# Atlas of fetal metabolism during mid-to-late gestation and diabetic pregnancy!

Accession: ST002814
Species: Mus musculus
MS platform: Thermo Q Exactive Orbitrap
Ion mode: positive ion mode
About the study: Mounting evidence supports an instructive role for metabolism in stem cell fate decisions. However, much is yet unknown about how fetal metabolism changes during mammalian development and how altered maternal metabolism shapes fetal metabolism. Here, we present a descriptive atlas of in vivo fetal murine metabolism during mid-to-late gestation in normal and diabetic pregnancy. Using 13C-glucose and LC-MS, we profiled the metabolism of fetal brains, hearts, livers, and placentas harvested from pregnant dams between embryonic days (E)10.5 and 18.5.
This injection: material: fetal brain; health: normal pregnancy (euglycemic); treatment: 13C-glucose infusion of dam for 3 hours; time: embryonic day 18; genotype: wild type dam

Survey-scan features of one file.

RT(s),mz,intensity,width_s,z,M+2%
360,147.0434,1.2e5,22,-,-
360,204.0623,1.2e5,22,-,-
360,286.1746,1.1e5,35,-,-
360,119.0487,9.3e4,22,-,-
360,254.1224,8.5e4,25,-,-
360,350.1000,8.5e4,19,-,-
360,174.1481,8.4e4,22,-,-
360,498.2779,6.1e4,29,-,-
360,297.1432,6.0e4,22,-,-
360,306.0794,5.8e4,25,-,-
360,234.1429,5.1e4,25,-,-
360,225.0859,2.8e4,19,-,-
360,279.0996,2.4e4,35,-,-
360,437.1306,2.3e4,19,-,-
360,202.1065,1.9e4,35,-,-
360,428.2371,1.9e4,22,-,-
363,158.0918,1.2e5,25,-,-
363,198.0881,1.1e5,22,-,-
363,219.1329,1.0e5,35,-,-
363,182.0541,5.2e4,25,-,-
363,371.1108,4.4e4,19,-,-
363,220.0361,4.4e4,22,-,-
363,217.1173,4.3e4,26,-,-
363,272.0784,3.9e4,25,-,-
363,118.0646,3.1e4,26,-,-
363,446.0679,2.8e4,45,-,-
366,188.0344,1.1e5,19,-,-
366,284.0974,7.8e4,25,-,-
366,393.1669,7.8e4,35,-,-
366,190.1429,7.0e4,22,-,-
366,369.2112,6.4e4,25,-,-
366,154.0437,4.0e4,177,-,-
366,111.0552,3.7e4,280,-,-
366,261.1431,3.7e4,19,-,-
366,357.2111,2.1e4,38,-,-
369,130.1587,3.7e4,25,-,-
369,162.1569,3.1e4,19,-,-
373,116.0762,1.8e5,13,-,-
373,162.1013,1.6e5,22,-,-
373,160.1545,1.1e5,12,-,-
373,247.1279,5.0e4,32,-,-
373,155.1062,3.2e4,53,-,-
373,184.0848,2.9e4,28,-,-
373,472.2372,2.5e4,19,-,-
373,150.1119,1.9e4,31,-,-
376,160.1119,1.3e5,16,-,-
376,213.0627,1.1e5,22,-,-
376,160.1870,9.2e4,9,-,-
376,160.1416,4.9e4,19,-,-
376,364.1155,4.6e4,25,-,-
376,274.1859,4.5e4,19,-,-
376,175.1319,3.4e4,19,-,-
376,90.0916,3.0e4,200,-,-
376,254.0796,2.8e4,22,-,-
376,246.1438,2.6e4,22,-,-
376,112.0756,2.6e4,22,-,-
376,401.2458,2.1e4,47,-,-
379,162.0831,1.8e5,16,-,-
379,162.1230,1.3e5,25,-,-
379,175.0571,8.0e4,19,-,-
379,123.0401,5.4e4,88,-,-
379,176.1041,5.0e4,16,-,-
379,362.1193,4.2e4,16,-,-
379,175.0818,3.3e4,19,-,-
379,147.1138,2.7e4,19,-,-
379,155.0096,2.6e4,16,-,-
379,173.0803,2.3e4,130,-,-
379,139.0499,1.7e4,25,-,-
382,596.2140,1.7e5,25,1,-
382,160.1255,1.3e5,25,-,-
382,398.1287,6.7e4,19,-,-
382,150.0754,6.1e4,38,-,-
382,160.1195,6.0e4,19,-,-
382,228.1069,5.9e4,44,-,-
382,279.1174,5.3e4,22,-,-
382,139.0174,4.6e4,155,-,-
382,146.1109,4.4e4,16,-,-
382,230.0416,4.3e4,19,-,-
382,102.0914,4.3e4,51,-,-
382,291.0201,4.3e4,22,-,-
382,407.1087,4.2e4,22,-,-
382,275.1336,3.9e4,25,-,-
382,270.1184,3.5e4,25,-,-
382,276.1430,3.1e4,19,-,-
382,167.1536,2.6e4,29,-,-
385,269.0384,1.8e5,22,-,-
385,183.0427,1.2e5,25,-,-
385,162.0933,1.2e5,19,-,-
385,144.1014,1.2e5,25,-,-
385,160.0775,4.9e4,22,-,-
385,160.0602,4.6e4,19,-,-
385,480.1255,4.4e4,19,-,-
385,213.0150,4.3e4,16,-,-
385,146.1354,3.9e4,25,-,-
385,199.0360,3.1e4,16,-,-
385,145.0967,2.7e4,41,-,-
385,236.1118,2.6e4,41,-,-
385,163.0709,2.5e4,13,-,-
385,230.1137,2.5e4,47,-,-
388,262.1276,5.4e4,22,-,-
